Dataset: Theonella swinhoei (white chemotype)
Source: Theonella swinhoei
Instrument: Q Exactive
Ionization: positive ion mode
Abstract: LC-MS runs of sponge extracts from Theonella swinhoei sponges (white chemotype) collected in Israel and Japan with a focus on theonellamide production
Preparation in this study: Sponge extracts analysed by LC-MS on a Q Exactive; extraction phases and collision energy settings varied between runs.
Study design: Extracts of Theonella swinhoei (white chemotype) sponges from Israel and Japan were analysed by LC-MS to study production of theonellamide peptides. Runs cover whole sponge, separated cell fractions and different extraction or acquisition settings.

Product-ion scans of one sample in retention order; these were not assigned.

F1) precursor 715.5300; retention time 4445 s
mz,intensity
157.122,16
175.133,36
227.200,100
233.174,16
447.293,16
505.334,15
563.376,15
621.418,17
657.367,12
679.461,15

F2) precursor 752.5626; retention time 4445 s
mz,intensity
115.076,67
117.091,100
157.122,25
175.133,43
389.250,17
447.292,20
505.334,18
563.376,18
621.418,19
679.459,18

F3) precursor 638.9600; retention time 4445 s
mz,intensity
157.122,39
175.133,93
233.174,40
283.263,29
331.209,36
389.250,82
447.292,100
505.335,85
563.376,72
621.417,58

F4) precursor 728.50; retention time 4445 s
mz,intensity
389.251,2
447.292,3
505.335,2
563.375,2
621.419,2
725.830,8
726.164,11
726.498,7
726.832,3
728.496,100

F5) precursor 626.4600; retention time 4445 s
mz,intensity
175.133,13
227.200,100
389.250,17
409.266,12
447.292,23
467.307,11
505.334,19
563.375,18
569.314,15
621.417,21

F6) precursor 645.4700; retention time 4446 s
mz,intensity
175.133,77
389.250,80
409.266,48
438.287,53
447.292,100
467.309,45
505.334,84
563.376,79
621.417,92
642.938,66

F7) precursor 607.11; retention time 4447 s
mz,intensity
133.086,46
157.122,34
175.133,77
223.063,19
225.043,17
233.174,27
285.009,100
299.061,30
355.069,68
359.028,52

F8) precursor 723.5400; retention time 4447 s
mz,intensity
157.122,40
175.133,92
233.174,47
389.250,80
447.292,100
505.334,88
563.376,83
621.418,86
679.459,90
721.474,46

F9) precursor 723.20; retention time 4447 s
mz,intensity
175.133,100
233.174,52
389.250,50
447.292,64
467.308,44
505.334,58
563.376,59
621.418,66
679.459,72
721.476,70

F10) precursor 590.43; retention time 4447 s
mz,intensity
133.086,56
172.094,100
175.133,40
380.245,37
389.251,43
413.266,53
422.803,77
438.288,35
447.292,54
563.376,43

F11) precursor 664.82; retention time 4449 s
mz,intensity
175.133,23
389.250,18
439.204,37
447.292,25
495.265,100
496.269,37
505.333,17
551.329,17
563.377,19
621.418,19

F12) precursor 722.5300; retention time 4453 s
mz,intensity
175.133,90
389.250,63
409.266,49
447.292,82
467.308,55
496.329,50
505.334,73
563.376,82
621.418,85
679.460,100

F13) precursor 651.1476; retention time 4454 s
mz,intensity
157.122,47
175.133,100
233.175,48
447.292,22
505.334,21
621.419,20
648.440,74
648.774,90
649.108,58
649.441,39

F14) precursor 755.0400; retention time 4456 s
mz,intensity
175.133,67
233.174,33
389.250,71
447.292,100
505.334,96
563.376,89
621.418,92
679.459,93
737.501,79
738.506,34

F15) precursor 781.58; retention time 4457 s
mz,intensity
175.133,54
389.250,60
447.292,79
467.308,46
505.334,70
525.349,47
563.376,69
621.418,80
679.459,85
737.501,100

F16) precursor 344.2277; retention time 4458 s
mz,intensity
87.045,5
89.060,100
90.064,4
98.985,34
133.086,38
174.992,4
177.112,4

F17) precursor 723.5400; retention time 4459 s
mz,intensity
175.133,100
233.174,47
389.250,72
447.292,93
467.308,51
505.334,85
563.376,74
621.418,92
679.460,88
721.475,64

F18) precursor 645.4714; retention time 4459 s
mz,intensity
175.133,97
389.250,72
409.266,45
438.286,51
447.292,88
467.309,47
505.334,92
563.377,82
621.418,100
642.939,85

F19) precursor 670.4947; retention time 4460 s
mz,intensity
175.133,16
227.200,100
233.175,7
389.251,13
447.292,16
505.334,14
563.376,11
621.419,12
668.124,12
668.457,13

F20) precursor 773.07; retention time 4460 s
mz,intensity
175.133,100
233.175,46
389.250,24
447.294,30
505.334,32
563.376,32
621.418,34
679.461,41
737.499,41
771.485,34

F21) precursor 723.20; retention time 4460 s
mz,intensity
175.133,53
389.251,52
447.293,68
467.308,51
496.329,48
505.334,58
563.376,54
621.418,69
679.460,71
721.476,100

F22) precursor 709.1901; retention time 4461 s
mz,intensity
157.122,42
175.133,100
227.200,28
233.174,50
447.292,25
505.334,24
679.460,28
706.817,74
707.151,66
707.486,62

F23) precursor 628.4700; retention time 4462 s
mz,intensity
149.023,12
157.122,14
175.133,33
227.200,100
228.204,17
389.251,13
447.292,16
505.334,16
563.377,13
621.418,13

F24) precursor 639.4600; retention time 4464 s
mz,intensity
175.133,65
233.175,28
283.263,25
313.198,28
331.209,32
389.251,85
447.293,100
505.334,85
563.376,82
621.418,69

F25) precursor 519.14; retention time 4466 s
mz,intensity
130.159,100
131.163,6
133.086,19
167.056,4
177.112,4
299.061,15
300.062,4
344.976,3

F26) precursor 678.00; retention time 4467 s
mz,intensity
157.122,45
175.133,100
233.174,46
389.250,40
447.292,60
495.266,91
505.334,57
551.328,48
563.376,62
621.418,53

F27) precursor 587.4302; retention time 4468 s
mz,intensity
175.133,48
227.200,68
228.204,59
313.273,69
389.251,36
413.265,51
422.803,100
447.293,51
505.334,41
563.377,42

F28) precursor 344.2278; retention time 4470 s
mz,intensity
87.045,4
89.060,100
90.064,5
98.985,30
133.086,38
174.992,4
177.112,4

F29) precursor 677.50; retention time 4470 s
mz,intensity
157.122,48
175.133,100
233.174,47
389.250,27
447.293,40
505.334,40
563.377,44
564.380,15
621.418,45
622.419,14

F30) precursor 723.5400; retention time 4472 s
mz,intensity
157.122,42
175.133,100
233.175,41
389.250,43
447.292,60
505.334,53
563.377,54
621.418,58
679.461,68
721.476,44

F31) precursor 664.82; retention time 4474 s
mz,intensity
175.133,56
233.174,26
389.251,26
439.202,43
447.292,31
495.265,100
496.267,40
505.334,27
563.376,29
621.419,35

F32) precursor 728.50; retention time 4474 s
mz,intensity
175.133,4
389.251,3
447.292,4
505.334,4
621.418,3
725.830,8
726.165,10
726.497,7
726.833,4
728.496,100

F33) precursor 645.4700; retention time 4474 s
mz,intensity
175.133,82
389.250,70
409.266,47
438.287,55
447.292,100
467.307,43
505.334,89
563.376,78
621.418,89
642.938,72

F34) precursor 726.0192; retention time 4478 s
mz,intensity
115.076,52
117.091,100
175.133,36
331.208,21
389.250,59
447.292,73
505.334,58
563.376,53
621.417,46
679.460,54

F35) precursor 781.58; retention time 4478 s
mz,intensity
175.133,73
389.250,61
393.297,56
447.293,83
467.308,48
505.335,76
563.376,78
621.418,77
679.460,89
737.501,100

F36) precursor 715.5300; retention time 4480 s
mz,intensity
157.122,18
175.133,42
227.200,100
233.175,19
389.251,24
447.292,30
505.335,32
563.377,32
621.418,30
679.460,30

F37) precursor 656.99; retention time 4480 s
mz,intensity
157.122,42
175.133,100
227.200,38
233.174,43
389.250,23
447.292,35
505.334,36
563.376,36
621.418,35
655.333,18

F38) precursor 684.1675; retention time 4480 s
mz,intensity
157.122,41
175.133,100
233.175,48
389.250,54
438.287,38
447.292,68
505.334,63
563.376,67
621.418,75
679.460,85

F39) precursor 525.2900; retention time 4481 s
mz,intensity
227.200,5
407.817,10
408.818,4
420.808,10
422.803,17
425.827,16
426.828,6
443.838,4
481.816,5
525.286,100

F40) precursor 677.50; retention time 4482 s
mz,intensity
157.122,44
175.133,100
233.174,39
389.250,28
447.292,32
467.307,13
505.334,30
563.375,42
621.418,39
622.418,14

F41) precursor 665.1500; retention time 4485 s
mz,intensity
157.122,21
175.133,41
233.175,21
359.027,26
439.202,41
447.293,20
495.265,100
496.267,43
621.419,20
663.457,40

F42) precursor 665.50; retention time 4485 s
mz,intensity
157.122,50
175.133,100
233.174,52
389.250,86
447.293,98
495.265,96
505.334,83
563.376,81
621.418,85
663.458,48

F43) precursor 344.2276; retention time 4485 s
mz,intensity
87.045,5
89.060,100
90.064,4
98.985,34
116.144,4
133.086,40
174.992,4
177.112,5

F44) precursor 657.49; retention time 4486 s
mz,intensity
157.122,43
175.133,100
227.200,34
233.174,43
389.250,25
447.292,37
505.334,36
563.375,30
564.378,11
621.418,34

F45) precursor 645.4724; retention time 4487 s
mz,intensity
175.133,87
233.174,41
389.250,72
409.265,41
438.287,44
447.292,100
467.308,43
505.333,66
563.375,64
621.418,80

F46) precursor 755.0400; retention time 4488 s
mz,intensity
175.133,56
389.251,81
447.292,100
505.334,91
563.376,90
621.418,91
679.459,92
728.497,34
737.501,71
738.505,34

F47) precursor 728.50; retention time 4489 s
mz,intensity
175.133,3
389.251,3
447.292,4
505.334,4
563.375,4
621.418,3
725.829,5
726.165,8
726.497,5
728.496,100

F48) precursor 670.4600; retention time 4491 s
mz,intensity
175.133,5
227.200,14
389.250,4
447.292,5
505.335,3
563.374,4
667.788,5
668.121,6
668.454,3
670.454,100

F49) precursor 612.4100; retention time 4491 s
mz,intensity
175.133,4
227.200,4
233.174,2
389.251,3
447.292,3
505.334,3
563.377,2
609.746,3
610.081,4
612.413,100

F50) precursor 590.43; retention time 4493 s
mz,intensity
171.099,48
172.094,100
175.133,68
219.211,54
413.266,100
414.271,33
422.804,46
441.297,99
563.378,33
588.453,39

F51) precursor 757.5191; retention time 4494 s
mz,intensity
115.076,5
117.091,9
389.250,4
447.292,5
505.334,5
563.376,5
621.417,4
679.459,4
737.502,4
757.517,100

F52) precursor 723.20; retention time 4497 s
mz,intensity
157.122,39
175.133,100
233.175,41
389.250,37
447.292,58
505.334,49
563.377,48
621.418,55
679.460,60
721.477,29

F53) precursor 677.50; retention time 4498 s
mz,intensity
157.122,47
175.133,100
233.174,48
389.250,25
447.292,35
467.307,15
505.334,36
563.377,36
621.416,44
622.425,13

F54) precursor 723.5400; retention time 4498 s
mz,intensity
157.122,40
175.133,100
233.175,47
389.251,35
447.292,51
505.334,49
563.376,48
621.418,52
679.460,58
721.477,35

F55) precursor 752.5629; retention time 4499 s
mz,intensity
108.086,17
115.076,73
117.091,100
157.122,24
175.133,43
227.200,8
233.174,15
447.292,8
505.335,9
679.459,8

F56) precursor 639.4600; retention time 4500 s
mz,intensity
157.122,40
175.133,100
233.174,48
283.262,33
331.208,35
389.250,82
447.292,96
505.334,89
563.376,70
621.418,77

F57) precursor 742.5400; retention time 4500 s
mz,intensity
157.122,37
175.133,100
233.175,45
299.061,38
447.292,41
505.334,38
563.377,38
621.418,45
679.460,48
737.502,57

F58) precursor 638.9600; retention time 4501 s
mz,intensity
157.122,39
175.133,93
233.175,39
331.208,32
389.250,80
447.293,100
505.334,90
563.376,73
621.418,70
622.422,26

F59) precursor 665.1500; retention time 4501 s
mz,intensity
175.133,78
389.250,49
439.202,42
447.292,65
495.265,100
496.267,44
505.334,54
563.377,54
621.418,58
663.455,41

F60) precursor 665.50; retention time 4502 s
mz,intensity
175.133,40
359.028,77
389.250,55
447.292,59
495.265,100
496.268,46
505.334,54
563.376,51
621.417,48
663.454,50
